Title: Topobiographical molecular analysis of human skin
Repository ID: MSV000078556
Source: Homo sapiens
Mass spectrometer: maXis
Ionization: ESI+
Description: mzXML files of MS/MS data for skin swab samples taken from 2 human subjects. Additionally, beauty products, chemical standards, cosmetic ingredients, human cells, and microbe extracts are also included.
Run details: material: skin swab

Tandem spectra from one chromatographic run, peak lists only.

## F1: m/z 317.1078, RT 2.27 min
TALL (above 50% of base peak): 149.0571. MEDIUM (15-50%): 105.0317, 150.0605, 177.0887. SHORT (below 15%): 106.0353, 111.0457, 136.0514, 191.0737, 195.0488, 197.0795, 203.0668, 209.0774, 219.0935, 219.1315, 251.0896, 259.0874, 261.0592, 281.1254.

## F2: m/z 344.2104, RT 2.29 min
TALL (above 50% of base peak): 163.0736. MEDIUM (15-50%): 105.0317. SHORT (below 15%): 91.0547, 106.0331, 133.0832, 164.0761, 177.1084, 223.1437, 280.1662, 283.0154, 299.1015, 305.0889, 305.1281, 309.1630, 314.0588, 321.0987, 327.1966, 344.2083.

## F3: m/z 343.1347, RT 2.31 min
TALL (above 50% of base peak): 163.0739. MEDIUM (15-50%): 105.0313, 164.0764. SHORT (below 15%): 106.0334, 112.0494, 165.0867, 177.0025, 197.0084, 206.0251, 238.0745, 255.0994, 283.1624, 312.0852, 314.1222, 323.1218, 327.0781, 341.1498, 341.3188.

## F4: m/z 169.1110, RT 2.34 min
TALL (above 50% of base peak): 152.1039. SHORT (below 15%): 93.0710, 99.0426, 107.0843, 110.0976, 111.0436, 116.0580, 124.1114, 127.0937, 136.0421, 137.0597, 137.8546, 138.0601, 141.0527, 147.0641, 153.1076, 160.0471, 167.0708.

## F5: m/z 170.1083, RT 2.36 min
TALL (above 50% of base peak): 152.1048. SHORT (below 15%): 95.0434, 107.0431, 110.0947, 111.0436, 111.0783, 112.0734, 117.0711, 124.1107, 125.0923, 127.0953, 128.1040, 133.9884, 134.0927, 134.9406, 135.0991, 153.0854, 153.1078.

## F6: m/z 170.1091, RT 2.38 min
TALL (above 50% of base peak): 152.1040. SHORT (below 15%): 93.0729, 105.0307, 105.0698, 107.0801, 111.0038, 111.0792, 113.0555, 117.0689, 123.0807, 127.1016, 128.1024, 130.0049, 137.0574, 139.0406, 151.0463, 153.1095, 168.0952.

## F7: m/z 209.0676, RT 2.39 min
TALL (above 50% of base peak): 95.0848, 105.0305, 113.0581, 123.0787, 149.0564, 149.0911, 153.0525, 207.0970, 207.1345. MEDIUM (15-50%): 106.0428, 107.0843, 115.0492, 121.1087, 124.0815, 134.1035, 135.0769, 148.1171, 151.1462.

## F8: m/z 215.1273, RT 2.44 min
TALL (above 50% of base peak): 155.1030. MEDIUM (15-50%): 95.0842, 104.0387, 105.0297, 109.0643, 109.0975, 127.1060, 149.0878, 154.1215, 156.1090, 171.0959, 172.0751, 174.1268, 181.0843, 192.9387, 195.0599, 196.0942, 197.1842.

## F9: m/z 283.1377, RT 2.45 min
TALL (above 50% of base peak): 265.1405, 281.1329. MEDIUM (15-50%): 95.0822, 151.0704, 153.1251, 162.1328, 181.0834, 187.1639, 195.0509, 205.1984, 211.1505, 223.1348, 225.0574, 225.2245, 228.0409, 243.1011, 247.1391, 263.1546.

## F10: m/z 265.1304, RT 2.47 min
TALL (above 50% of base peak): 111.0422, 193.0829. MEDIUM (15-50%): 128.0605, 143.0906, 145.0630, 147.0798, 159.1149, 169.0994, 173.1330, 175.0720, 187.1090, 201.1225, 205.1226, 211.1075, 217.1211, 227.0700, 247.1303, 251.0824.

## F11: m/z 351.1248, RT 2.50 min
TALL (above 50% of base peak): 125.0924, 133.0810, 145.0950, 165.0699, 175.1928, 177.0900, 226.0608, 228.9727, 235.1327, 250.0739, 256.0785, 267.1204, 285.2675, 326.1562, 327.1530, 331.2168, 340.1336, 349.1652.

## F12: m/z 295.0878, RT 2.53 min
TALL (above 50% of base peak): 123.0749, 132.0875, 139.0337, 141.1090, 147.9806, 167.1146, 177.0239, 193.1184, 197.1119, 204.0723, 215.0151, 223.1260, 225.0993, 239.0789, 259.0716, 275.2497, 280.9989, 293.0956.

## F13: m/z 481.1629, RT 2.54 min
TALL (above 50% of base peak): 137.0571, 315.1206. MEDIUM (15-50%): 211.0704, 285.1067, 297.1083, 316.1252, 327.1194, 337.1032, 451.1678. SHORT (below 15%): 122.0321, 153.0539, 184.0680, 197.0965, 221.0571, 237.0940, 295.1040, 317.0503, 433.1546.

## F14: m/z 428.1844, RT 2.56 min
TALL (above 50% of base peak): 104.1067, 163.0784, 184.0712. MEDIUM (15-50%): 98.9813, 105.0307, 163.0048, 233.1127, 255.0709, 261.1139, 287.0769, 307.1122, 327.0831, 331.0395, 339.2212, 341.1610, 371.1445, 390.2126, 410.1866.

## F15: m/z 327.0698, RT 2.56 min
TALL (above 50% of base peak): 175.0340. MEDIUM (15-50%): 99.0762, 107.0431, 123.0415, 123.0814, 147.0451, 169.1434, 176.0409, 177.0500, 189.0530, 205.0490, 217.0445, 226.0876, 251.0700, 285.2772, 301.3372, 309.0692, 325.1606.

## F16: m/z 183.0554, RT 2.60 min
TALL (above 50% of base peak): 123.0420, 155.0683. MEDIUM (15-50%): 140.0448, 153.0523. SHORT (below 15%): 95.0486, 97.9689, 112.0052, 124.0446, 125.0189, 125.0583, 141.9585, 154.0602, 156.0720, 159.9661, 163.0356, 165.0898, 170.0578, 181.0835.

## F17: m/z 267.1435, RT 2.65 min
TALL (above 50% of base peak): 249.1101. MEDIUM (15-50%): 250.1114, 265.1379. SHORT (below 15%): 115.0529, 128.0601, 131.0812, 141.0653, 155.0526, 159.0780, 173.0571, 187.0725, 189.0893, 199.0719, 204.0752, 205.0840, 207.0987, 219.1000, 251.1195.

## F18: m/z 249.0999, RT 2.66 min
TALL (above 50% of base peak): 115.0516. MEDIUM (15-50%): 116.0610, 127.0515, 128.0610, 129.0671, 141.0687, 144.0557, 145.0652, 157.0629, 159.0781, 161.0933, 187.0726, 189.0885, 199.0721, 204.0757, 216.0759, 231.1023, 233.1067.

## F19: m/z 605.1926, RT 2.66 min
TALL (above 50% of base peak): 249.1099, 265.1393, 365.1328, 602.2104. MEDIUM (15-50%): 240.0759, 250.1125, 267.1207, 267.1542, 267.1920, 268.1230, 293.1403, 366.1363, 482.1611, 521.6844, 525.2051, 542.1802, 602.7080, 603.2184.

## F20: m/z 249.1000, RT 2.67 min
TALL (above 50% of base peak): 115.0526, 159.0770, 187.0725, 204.0736, 219.0988, 221.1143, 231.0972. MEDIUM (15-50%): 116.0596, 128.0601, 129.0657, 131.0479, 141.0672, 157.0638, 188.0829, 189.0871, 216.0748, 217.0808, 247.0874.

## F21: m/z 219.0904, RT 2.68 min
TALL (above 50% of base peak): 115.0523, 129.0659, 189.0890, 201.0883. MEDIUM (15-50%): 103.0545, 116.0572, 127.0546, 128.0594, 131.0455, 131.0848, 141.0687, 145.0641, 157.0630, 159.0779, 163.0764, 187.0659, 190.0923, 191.1039.

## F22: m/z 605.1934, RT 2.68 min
TALL (above 50% of base peak): 365.1311. MEDIUM (15-50%): 117.0668, 132.0851, 229.0809, 231.1075, 232.0878, 245.1046, 261.1042, 265.1364, 289.0712, 292.1248, 323.1588, 334.9722, 337.1022, 535.6815, 602.2136, 602.6987, 603.1918.

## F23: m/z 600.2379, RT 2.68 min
TALL (above 50% of base peak): 249.1091, 267.1231. MEDIUM (15-50%): 159.0757, 188.0807, 250.1134, 251.1221, 268.1233, 283.1472. SHORT (below 15%): 123.0505, 162.0999, 171.0777, 187.0765, 200.0788, 204.0760, 205.0903, 259.0810, 365.1348, 598.2361.

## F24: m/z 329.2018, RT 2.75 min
TALL (above 50% of base peak): 149.0580. MEDIUM (15-50%): 105.0319, 175.1160, 327.2079. SHORT (below 15%): 95.0818, 112.0867, 155.1052, 209.1158, 228.0799, 245.0454, 270.1644, 273.1337, 287.1989, 294.1749, 295.1877, 311.1967, 312.1861, 327.1686.

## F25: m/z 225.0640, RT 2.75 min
TALL (above 50% of base peak): 207.0621. MEDIUM (15-50%): 119.0480, 175.0376, 192.0378, 208.0672. SHORT (below 15%): 105.0321, 147.0419, 149.0224, 162.0087, 176.0409, 177.0370, 179.0682, 179.1029, 185.0998, 191.1419, 207.1347, 209.1134, 209.1502.

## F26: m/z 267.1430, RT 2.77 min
TALL (above 50% of base peak): 265.1377. MEDIUM (15-50%): 109.0934, 128.0611, 141.0906, 249.1124, 265.1031. SHORT (below 15%): 104.0691, 105.0316, 121.0277, 127.0545, 127.0735, 148.1184, 155.1368, 162.1632, 165.0943, 191.1122, 233.0581, 234.9955.

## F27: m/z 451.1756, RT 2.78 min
TALL (above 50% of base peak): 347.1459. MEDIUM (15-50%): 251.1212, 348.1495, 421.1846. SHORT (below 15%): 121.0256, 123.0402, 147.0452, 155.0652, 167.0693, 175.0762, 181.0487, 193.0860, 226.0607, 229.1034, 303.1190, 329.1334, 359.2377, 422.1908.

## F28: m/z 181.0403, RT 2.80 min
TALL (above 50% of base peak): 153.0513, 171.0633. MEDIUM (15-50%): 99.0446, 105.0307, 107.0802, 110.0355, 115.0492, 121.1021, 123.0046, 123.0425, 125.0600, 138.0286, 139.0383, 142.0173, 155.0848, 159.9663, 167.0657, 173.0651.

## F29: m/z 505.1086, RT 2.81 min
TALL (above 50% of base peak): 502.1279. MEDIUM (15-50%): 105.0312, 131.0885, 181.0459, 183.0518, 201.0079, 237.0052, 265.1459, 270.0561, 273.0212, 283.1458, 337.1006, 338.0760, 411.1116, 415.0716, 432.0985, 494.1306, 503.1313.

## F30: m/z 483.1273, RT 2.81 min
TALL (above 50% of base peak): 181.0477. MEDIUM (15-50%): 231.0617, 343.1004. SHORT (below 15%): 109.0207, 125.0182, 127.0378, 137.0580, 138.0293, 140.0454, 182.0505, 183.0577, 199.0579, 207.0622, 232.0633, 241.0662, 267.0808, 325.0917, 326.0887.
